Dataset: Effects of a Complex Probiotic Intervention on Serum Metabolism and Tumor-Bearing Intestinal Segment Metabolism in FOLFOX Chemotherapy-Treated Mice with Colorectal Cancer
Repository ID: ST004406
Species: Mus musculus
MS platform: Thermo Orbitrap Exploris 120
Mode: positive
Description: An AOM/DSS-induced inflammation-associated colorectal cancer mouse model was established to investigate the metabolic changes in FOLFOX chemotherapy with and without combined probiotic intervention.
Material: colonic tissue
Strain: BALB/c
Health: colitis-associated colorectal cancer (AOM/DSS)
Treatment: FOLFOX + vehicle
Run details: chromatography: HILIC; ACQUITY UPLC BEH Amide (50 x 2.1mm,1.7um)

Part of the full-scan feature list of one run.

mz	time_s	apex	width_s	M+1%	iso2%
353.232	112	2.4e6	7	26	-
788.544	112	2.1e6	3	-	-
790.556	112	1.8e6	3	-	-
472.399	112	1.8e6	5	35	-
490.351	112	1.4e6	4	38	-
1037.646	112	1.1e6	3	67	-
131.094	112	9.1e5	5	-	-
606.364	112	8.5e5	3	-	-
1061.643	112	7.2e5	3	-	-
130.840	112	3.6e5	3	-	-
464.336	113	3.1e6	4	39	-
582.425	113	2.4e6	3	41	-
380.242	113	1.7e6	5	28	-
410.265	113	8.8e5	3	-	-
530.324	113	8.4e5	3	-	-
468.277	113	7.1e5	12	-	-
130.590	113	4.4e5	3	-	-
458.382	113	3.4e5	3	-	-
466.352	114	2.9e6	5	32	-
538.424	114	2.6e6	5	26	-
314.232	114	2.1e6	5	-	-
531.310	114	1.4e6	6	-	-
580.409	114	8.5e5	3	-	-
933.628	114	6.6e5	5	-	-
327.141	114	5.1e5	9	-	-
650.460	114	5.1e5	6	-	-
559.151	114	2.7e6	7	26	-
478.329	114	2.0e6	6	-	-
462.320	114	1.1e6	5	-	-
536.408	114	1.0e6	3	-	-
314.145	114	8.8e5	3	-	-
786.402	114	8.4e5	3	-	-
548.313	114	7.8e5	3	-	-
576.127	114	7.1e5	7	-	-
342.177	114	4.6e5	5	-	-
119.035	114	2.4e5	8	-	-
542.320	115	1.8e6	5	37	-
1001.653	115	1.5e6	3	84	-
764.421	115	1.4e6	4	47	-
558.296	115	1.4e6	4	-	-
